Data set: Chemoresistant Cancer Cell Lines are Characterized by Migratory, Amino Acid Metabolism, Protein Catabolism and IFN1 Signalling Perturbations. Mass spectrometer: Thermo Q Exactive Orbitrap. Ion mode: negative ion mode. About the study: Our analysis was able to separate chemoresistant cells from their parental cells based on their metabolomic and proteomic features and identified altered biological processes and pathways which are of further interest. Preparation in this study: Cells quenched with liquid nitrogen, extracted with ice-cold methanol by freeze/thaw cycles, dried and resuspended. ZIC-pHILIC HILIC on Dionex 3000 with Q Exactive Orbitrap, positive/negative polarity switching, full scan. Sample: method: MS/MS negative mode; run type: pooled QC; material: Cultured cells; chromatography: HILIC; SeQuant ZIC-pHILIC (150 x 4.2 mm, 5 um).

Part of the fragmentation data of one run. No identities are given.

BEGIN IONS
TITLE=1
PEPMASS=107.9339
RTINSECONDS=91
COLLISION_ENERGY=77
107.9339 100
86.2745 3
END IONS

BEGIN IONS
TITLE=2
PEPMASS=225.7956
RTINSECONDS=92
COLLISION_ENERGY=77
125.8995 100
123.9018 26
127.8971 26
83.0500 7
225.7960 6
81.0344 4
126.9027 2
136.8625 2
134.8650 2
92.0681 2
124.9055 1
207.1498 1
END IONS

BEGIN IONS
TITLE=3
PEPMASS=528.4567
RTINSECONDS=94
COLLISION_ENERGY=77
132.8677 100
134.8650 66
92.0659 40
136.8623 12
232.7643 11
110.0344 9
165.1540 7
END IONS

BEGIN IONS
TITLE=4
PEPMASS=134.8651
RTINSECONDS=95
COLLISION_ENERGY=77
134.8651 100
END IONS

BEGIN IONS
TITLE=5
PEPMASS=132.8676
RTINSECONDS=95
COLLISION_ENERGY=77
132.8676 100
92.0674 1
END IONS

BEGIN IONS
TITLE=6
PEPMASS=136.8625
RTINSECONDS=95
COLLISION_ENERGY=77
136.8625 100
54.0086 1
END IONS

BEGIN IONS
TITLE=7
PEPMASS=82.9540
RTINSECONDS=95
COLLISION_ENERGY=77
82.9539 100
66.9590 29
END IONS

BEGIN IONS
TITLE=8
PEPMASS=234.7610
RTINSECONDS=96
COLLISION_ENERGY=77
134.8651 100
136.8625 51
132.8676 18
92.0690 2
234.7616 2
132.9940 1
END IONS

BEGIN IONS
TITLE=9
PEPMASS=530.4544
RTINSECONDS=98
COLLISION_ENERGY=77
134.8651 100
132.8675 84
92.0676 52
136.8623 23
END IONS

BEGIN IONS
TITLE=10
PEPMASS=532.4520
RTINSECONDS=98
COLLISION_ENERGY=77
134.8655 100
136.8624 39
132.8675 31
234.7610 11
240.0706 10
287.6838 9
66.0096 9
END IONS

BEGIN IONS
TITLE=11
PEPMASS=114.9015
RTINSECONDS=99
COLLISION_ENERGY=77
114.9014 100
70.1507 1
END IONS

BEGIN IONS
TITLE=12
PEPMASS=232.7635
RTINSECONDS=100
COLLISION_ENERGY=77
134.8651 100
132.8675 77
92.0660 2
158.8753 2
232.7627 2
124.0381 1
95.9298 1
152.8951 1
128.0959 1
END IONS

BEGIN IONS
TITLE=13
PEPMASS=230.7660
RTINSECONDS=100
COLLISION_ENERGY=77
132.8676 100
134.8651 2
230.7652 2
END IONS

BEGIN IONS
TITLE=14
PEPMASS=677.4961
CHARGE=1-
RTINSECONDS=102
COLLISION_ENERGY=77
81.0343 100
83.0500 57
591.0325 41
225.1620 39
168.9584 38
END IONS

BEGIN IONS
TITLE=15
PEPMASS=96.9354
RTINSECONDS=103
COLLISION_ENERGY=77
96.9354 100
60.9929 20
78.9249 14
78.9589 4
END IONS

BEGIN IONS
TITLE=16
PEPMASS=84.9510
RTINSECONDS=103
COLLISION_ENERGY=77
84.9510 100
68.9561 30
52.9610 1
END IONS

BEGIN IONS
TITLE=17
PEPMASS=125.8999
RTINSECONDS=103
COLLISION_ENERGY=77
125.8995 100
84.9509 1
83.9203 1
END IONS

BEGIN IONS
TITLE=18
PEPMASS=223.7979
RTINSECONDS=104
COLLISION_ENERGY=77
123.9017 100
125.8994 94
223.7974 7
83.0501 5
92.0684 3
81.0343 3
134.8655 2
63.0254 1
57.0829 1
END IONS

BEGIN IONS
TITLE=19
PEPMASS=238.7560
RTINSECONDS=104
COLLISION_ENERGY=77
136.8625 100
138.8599 65
92.0661 2
238.7563 2
236.7654 1
END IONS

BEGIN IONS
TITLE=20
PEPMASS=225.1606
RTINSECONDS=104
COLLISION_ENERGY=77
125.8995 100
123.9018 57
127.8971 15
83.0501 5
81.0344 3
225.1609 3
134.8648 3
92.0687 1
136.8625 1
END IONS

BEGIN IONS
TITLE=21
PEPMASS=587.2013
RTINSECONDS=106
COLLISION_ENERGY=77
134.8651 100
92.0646 22
132.8675 19
116.9342 15
92.0707 12
114.9360 8
115.0624 8
490.0305 8
59.9440 6
END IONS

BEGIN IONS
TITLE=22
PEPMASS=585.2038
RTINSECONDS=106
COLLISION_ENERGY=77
132.8676 100
92.0661 52
116.9342 27
114.9359 27
307.2497 8
459.8785 7
84.9510 7
END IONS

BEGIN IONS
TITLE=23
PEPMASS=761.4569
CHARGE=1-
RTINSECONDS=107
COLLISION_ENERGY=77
82.9540 100
66.9590 20
707.4274 3
324.2683 3
163.8828 2
57.9314 2
212.7587 2
END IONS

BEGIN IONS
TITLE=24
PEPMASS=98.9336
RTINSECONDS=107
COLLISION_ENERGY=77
98.9336 100
82.9539 19
60.9929 14
80.9229 9
91.9391 2
74.9692 1
END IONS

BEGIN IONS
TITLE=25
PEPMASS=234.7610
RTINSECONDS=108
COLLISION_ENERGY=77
134.8651 100
136.8624 53
132.8676 19
234.7611 2
92.0668 2
105.0843 1
END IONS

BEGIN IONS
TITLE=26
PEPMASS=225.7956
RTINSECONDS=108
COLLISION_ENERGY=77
125.8995 100
127.8970 26
123.9017 24
83.0501 6
225.7947 6
81.0344 3
92.0688 2
126.9031 2
136.8623 1
134.8651 1
124.9056 1
END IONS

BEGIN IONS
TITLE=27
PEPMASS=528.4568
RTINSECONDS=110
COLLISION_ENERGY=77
132.8677 100
134.8653 72
92.0659 43
363.9048 9
END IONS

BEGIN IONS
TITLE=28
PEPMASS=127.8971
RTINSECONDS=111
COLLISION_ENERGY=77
127.8971 100
85.0293 6
112.9301 2
END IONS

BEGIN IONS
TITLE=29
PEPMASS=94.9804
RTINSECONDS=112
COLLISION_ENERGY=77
76.9699 100
94.9804 46
75.9620 7
77.9692 5
59.9670 3
92.0675 2
END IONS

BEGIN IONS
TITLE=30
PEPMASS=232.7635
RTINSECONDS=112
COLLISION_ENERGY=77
134.8651 100
132.8676 69
232.7634 3
92.0680 3
225.9787 1
208.9165 1
148.8728 1
112.1477 1
END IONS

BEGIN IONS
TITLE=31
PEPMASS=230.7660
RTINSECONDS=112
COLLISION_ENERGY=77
132.8676 100
134.8651 2
230.7656 1
END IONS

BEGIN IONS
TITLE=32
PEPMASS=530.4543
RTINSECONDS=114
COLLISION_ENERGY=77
134.8650 100
132.8674 90
92.0674 59
136.8625 39
232.7634 16
362.1019 11
133.1137 10
359.2628 10
END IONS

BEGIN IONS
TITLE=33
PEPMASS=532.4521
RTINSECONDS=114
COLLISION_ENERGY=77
134.8652 100
132.8673 44
136.8623 42
138.8588 10
92.0680 10
82.0758 10
104.0533 9
467.8567 9
292.8665 9
END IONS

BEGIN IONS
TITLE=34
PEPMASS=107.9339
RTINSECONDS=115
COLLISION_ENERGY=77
107.9339 100
92.0681 3
73.7800 3
61.9938 3
52.4880 2
65.6754 2
51.3684 2
69.3621 2
53.8690 2
60.5724 2
END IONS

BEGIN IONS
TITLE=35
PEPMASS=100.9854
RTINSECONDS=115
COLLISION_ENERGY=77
56.9955 100
60.9930 98
84.9509 88
61.9881 21
92.0658 14
80.0115 14
92.0710 12
50.0470 9
END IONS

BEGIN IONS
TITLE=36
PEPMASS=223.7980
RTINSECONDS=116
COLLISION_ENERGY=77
123.9018 100
125.8996 95
223.7970 8
83.0501 5
92.0664 3
134.8652 3
81.0342 2
58.9451 1
51.9791 1
END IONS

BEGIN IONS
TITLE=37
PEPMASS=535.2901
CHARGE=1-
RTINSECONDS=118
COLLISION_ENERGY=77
82.9539 100
66.9590 23
134.8654 2
136.8622 2
92.0642 2
92.0705 2
END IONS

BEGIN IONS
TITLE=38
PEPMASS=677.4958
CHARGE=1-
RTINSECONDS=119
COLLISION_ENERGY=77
83.0500 100
81.0343 83
131.9862 54
451.3298 53
142.9349 50
79.8956 49
292.9977 49
114.9359 47
85.9895 46
82.9546 40
END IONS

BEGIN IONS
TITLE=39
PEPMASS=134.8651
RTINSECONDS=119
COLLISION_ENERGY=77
134.8651 100
74.9631 1
85.9856 1
52.0758 1
END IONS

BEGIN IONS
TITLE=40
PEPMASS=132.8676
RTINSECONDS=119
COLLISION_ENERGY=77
132.8676 100
END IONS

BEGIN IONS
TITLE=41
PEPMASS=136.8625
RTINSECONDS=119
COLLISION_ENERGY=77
136.8625 100
96.9354 1
104.9372 1
END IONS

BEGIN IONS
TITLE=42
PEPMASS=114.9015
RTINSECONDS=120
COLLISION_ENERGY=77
114.9015 100
92.0686 1
76.1074 1
END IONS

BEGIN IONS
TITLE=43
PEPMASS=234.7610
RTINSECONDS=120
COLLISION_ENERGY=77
134.8651 100
136.8625 51
132.8675 19
92.0666 2
234.7599 2
198.8464 1
74.9545 1
51.9298 1
END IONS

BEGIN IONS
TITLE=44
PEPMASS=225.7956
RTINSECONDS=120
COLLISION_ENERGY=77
125.8995 100
127.8970 25
123.9018 25
83.0501 7
225.7960 5
81.0344 3
126.9032 2
134.8649 2
136.8625 1
92.0661 1
END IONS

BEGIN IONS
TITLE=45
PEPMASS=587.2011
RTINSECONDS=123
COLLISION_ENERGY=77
134.8652 100
92.0651 34
132.8673 26
114.9362 18
92.0712 17
116.9341 16
332.3199 8
92.8581 8
243.2755 7
67.9974 7
END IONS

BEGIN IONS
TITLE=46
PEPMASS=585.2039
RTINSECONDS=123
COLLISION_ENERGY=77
132.8676 100
92.0674 59
114.9359 34
116.9344 29
205.8656 9
509.0244 9
371.3556 8
305.3617 8
72.1053 8
94.1253 7
101.9706 7
202.8128 7
END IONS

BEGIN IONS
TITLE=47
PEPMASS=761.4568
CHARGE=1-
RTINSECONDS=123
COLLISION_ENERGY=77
82.9540 100
66.9591 18
617.2130 3
606.2557 3
55.0677 2
114.9359 2
105.0479 2
END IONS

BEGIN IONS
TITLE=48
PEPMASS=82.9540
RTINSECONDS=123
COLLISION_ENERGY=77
82.9539 100
66.9591 29
END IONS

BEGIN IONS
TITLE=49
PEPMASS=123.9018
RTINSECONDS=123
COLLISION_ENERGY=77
123.9017 100
82.9539 2
84.9511 1
61.9880 1
END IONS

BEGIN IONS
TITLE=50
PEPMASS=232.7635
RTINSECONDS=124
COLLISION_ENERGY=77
134.8651 100
132.8676 72
232.7633 2
92.0690 2
END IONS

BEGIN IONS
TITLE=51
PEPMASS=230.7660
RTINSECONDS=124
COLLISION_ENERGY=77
132.8676 100
134.8651 1
230.7658 1
END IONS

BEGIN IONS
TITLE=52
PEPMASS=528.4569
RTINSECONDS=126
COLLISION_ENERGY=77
132.8675 100
134.8652 74
92.0656 38
232.7643 10
86.8782 9
78.0183 8
94.9265 8
88.9774 7
END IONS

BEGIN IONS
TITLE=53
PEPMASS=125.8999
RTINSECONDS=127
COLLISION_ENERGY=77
125.8995 100
84.9510 1
END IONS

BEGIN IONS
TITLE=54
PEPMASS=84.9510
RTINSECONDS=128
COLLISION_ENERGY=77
84.9510 100
68.9561 30
52.9611 1
END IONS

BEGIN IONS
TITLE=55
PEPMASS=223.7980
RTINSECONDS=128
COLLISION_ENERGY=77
125.8995 100
123.9017 96
223.7975 9
83.0499 5
92.0674 3
134.8649 3
126.9036 2
124.9053 2
81.0345 2
132.8668 2
56.0310 1
END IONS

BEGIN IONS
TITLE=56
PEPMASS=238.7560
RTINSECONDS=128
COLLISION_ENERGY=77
136.8625 100
138.8599 68
238.7560 1
179.2220 1
END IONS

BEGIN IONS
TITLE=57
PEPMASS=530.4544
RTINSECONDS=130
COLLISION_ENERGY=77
134.8650 100
132.8673 74
136.8627 23
92.0650 23
92.0714 11
232.7638 10
241.1832 7
279.3422 7
257.1674 6
61.9881 6
54.9596 6
END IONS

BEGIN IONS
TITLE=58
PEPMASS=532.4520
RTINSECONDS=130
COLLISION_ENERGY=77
134.8652 100
92.0686 52
132.8675 52
136.8625 45
234.7605 9
200.9577 9
68.0081 9
END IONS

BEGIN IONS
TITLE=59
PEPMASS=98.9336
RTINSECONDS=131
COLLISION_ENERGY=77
98.9336 100
60.9928 14
82.9539 12
80.9230 8
91.9390 2
54.8933 1
END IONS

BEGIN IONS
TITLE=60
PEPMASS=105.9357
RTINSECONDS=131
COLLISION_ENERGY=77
105.9357 100
63.9623 2
102.9541 1
61.9927 1
76.0633 1
END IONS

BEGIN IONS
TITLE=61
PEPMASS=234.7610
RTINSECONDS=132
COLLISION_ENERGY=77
134.8650 100
136.8625 55
132.8676 18
92.0688 2
234.7601 2
64.0266 1
56.9735 1
END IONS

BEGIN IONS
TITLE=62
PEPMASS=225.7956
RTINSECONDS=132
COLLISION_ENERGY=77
125.8995 100
123.9018 25
127.8970 24
225.7950 6
83.0501 6
81.0344 3
134.8648 2
136.8622 2
126.9030 2
124.9050 1
92.0651 1
END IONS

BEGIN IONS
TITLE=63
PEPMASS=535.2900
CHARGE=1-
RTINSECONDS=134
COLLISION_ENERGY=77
82.9539 100
66.9590 23
92.0675 4
136.8625 2
134.8651 2
84.9510 2
END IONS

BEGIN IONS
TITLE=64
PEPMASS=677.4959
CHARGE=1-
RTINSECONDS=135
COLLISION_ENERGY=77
81.0345 100
225.1595 69
451.3286 47
177.9019 40
353.2449 38
116.9332 31
58.9546 26
END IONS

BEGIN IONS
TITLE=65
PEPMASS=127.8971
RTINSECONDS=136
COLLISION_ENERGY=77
127.8971 100
85.0291 4
92.0654 2
END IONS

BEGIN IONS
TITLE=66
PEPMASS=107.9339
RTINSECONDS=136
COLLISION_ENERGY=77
107.9339 100
77.1541 2
55.9891 2
END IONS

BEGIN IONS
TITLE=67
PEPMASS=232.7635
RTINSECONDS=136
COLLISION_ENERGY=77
134.8651 100
132.8676 66
136.8625 2
92.0649 2
232.7646 2
92.0698 2
231.2321 1
END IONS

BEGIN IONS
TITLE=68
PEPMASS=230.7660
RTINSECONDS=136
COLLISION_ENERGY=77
132.8676 100
134.8654 2
230.7664 1
END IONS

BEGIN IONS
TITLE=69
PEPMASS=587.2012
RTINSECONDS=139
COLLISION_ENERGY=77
134.8650 100
132.8674 29
116.9344 27
114.9361 22
531.7974 10
80.0867 10
END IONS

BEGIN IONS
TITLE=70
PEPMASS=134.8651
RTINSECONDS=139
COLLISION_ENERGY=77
134.8651 100
103.9516 1
61.9227 1
125.8740 1
END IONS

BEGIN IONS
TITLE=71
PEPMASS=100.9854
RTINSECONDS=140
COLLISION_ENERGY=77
60.9929 100
56.9955 98
84.9510 44
61.9881 28
78.0644 9
END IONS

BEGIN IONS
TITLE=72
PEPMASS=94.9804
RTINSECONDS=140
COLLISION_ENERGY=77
76.9699 100
94.9804 48
75.9620 6
77.9694 4
59.9670 3
79.9573 1
92.0690 1
END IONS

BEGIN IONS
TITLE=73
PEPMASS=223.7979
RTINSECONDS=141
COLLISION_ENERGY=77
123.9018 100
125.8995 91
83.0499 6
223.7978 5
81.0343 3
134.8649 3
124.9054 2
92.0694 2
63.0722 1
95.0397 1
END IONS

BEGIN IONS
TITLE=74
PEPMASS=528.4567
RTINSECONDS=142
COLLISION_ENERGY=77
132.8675 100
134.8651 82
92.0700 24
92.0639 13
102.0084 8
138.1179 7
79.9573 7
232.7636 7
51.0389 6
104.9964 6
END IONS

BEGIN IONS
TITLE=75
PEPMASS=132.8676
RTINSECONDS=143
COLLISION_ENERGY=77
132.8676 100
END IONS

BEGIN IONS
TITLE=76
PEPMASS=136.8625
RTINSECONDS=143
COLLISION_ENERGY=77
136.8625 100
96.9354 1
END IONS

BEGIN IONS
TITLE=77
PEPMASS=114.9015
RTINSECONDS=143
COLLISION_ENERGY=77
114.9015 100
97.9313 1
END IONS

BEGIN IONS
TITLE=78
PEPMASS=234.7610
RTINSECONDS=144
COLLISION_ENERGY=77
134.8651 100
136.8626 54
132.8676 21
234.7632 2
92.0652 2
141.9488 1
END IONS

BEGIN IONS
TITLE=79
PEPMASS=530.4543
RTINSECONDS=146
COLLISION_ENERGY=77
134.8652 100
132.8676 86
136.8624 31
92.0649 21
92.0708 12
115.9518 8
432.0032 7
55.0085 7
341.7128 7
56.9290 6
END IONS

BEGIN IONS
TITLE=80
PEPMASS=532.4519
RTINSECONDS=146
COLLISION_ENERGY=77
134.8651 100
136.8624 49
132.8675 39
92.0674 36
349.8094 9
234.7590 8
300.9361 7
198.9724 7
END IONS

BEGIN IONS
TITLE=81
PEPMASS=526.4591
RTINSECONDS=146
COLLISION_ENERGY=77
132.8676 100
134.8650 34
505.5526 10
332.3373 10
336.7419 9
END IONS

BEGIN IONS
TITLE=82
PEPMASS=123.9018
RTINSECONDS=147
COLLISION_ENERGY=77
123.9018 100
82.9541 2
84.9511 1
END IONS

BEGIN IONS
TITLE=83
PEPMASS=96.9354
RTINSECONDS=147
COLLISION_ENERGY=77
96.9353 100
60.9929 18
78.9250 14
78.9588 2
89.9410 2
77.9695 1
END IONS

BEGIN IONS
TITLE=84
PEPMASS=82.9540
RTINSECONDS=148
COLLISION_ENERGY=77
82.9540 100
66.9591 30
END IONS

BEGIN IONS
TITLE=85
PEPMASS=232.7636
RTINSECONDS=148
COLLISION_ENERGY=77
134.8651 100
132.8675 74
232.7627 3
92.0655 2
199.2091 1
87.0342 1
END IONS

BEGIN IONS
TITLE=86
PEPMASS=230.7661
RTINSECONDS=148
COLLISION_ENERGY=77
132.8675 100
134.8650 3
92.0661 1
230.7663 1
END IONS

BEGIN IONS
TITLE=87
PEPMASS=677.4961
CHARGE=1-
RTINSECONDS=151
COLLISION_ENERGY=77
81.0343 100
83.0500 69
451.3253 55
225.1594 46
88.9822 42
655.1877 42
123.9021 39
103.9162 38
74.8744 35
END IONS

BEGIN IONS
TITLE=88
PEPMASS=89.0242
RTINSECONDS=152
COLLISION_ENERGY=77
89.0242 100
71.0137 3
87.0088 2
END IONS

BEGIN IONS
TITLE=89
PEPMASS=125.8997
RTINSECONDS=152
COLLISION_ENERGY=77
125.8995 100
124.9059 1
END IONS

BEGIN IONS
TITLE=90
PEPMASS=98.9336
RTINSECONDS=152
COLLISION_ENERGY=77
98.9336 100
60.9929 11
80.9230 7
82.9539 7
91.9390 2
96.9177 1
64.9281 1
END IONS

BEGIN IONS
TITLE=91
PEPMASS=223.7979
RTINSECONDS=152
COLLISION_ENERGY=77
123.9018 100
125.8995 99
223.7969 7
83.0500 6
134.8657 3
81.0345 3
92.0688 3
124.9053 2
189.1456 2
END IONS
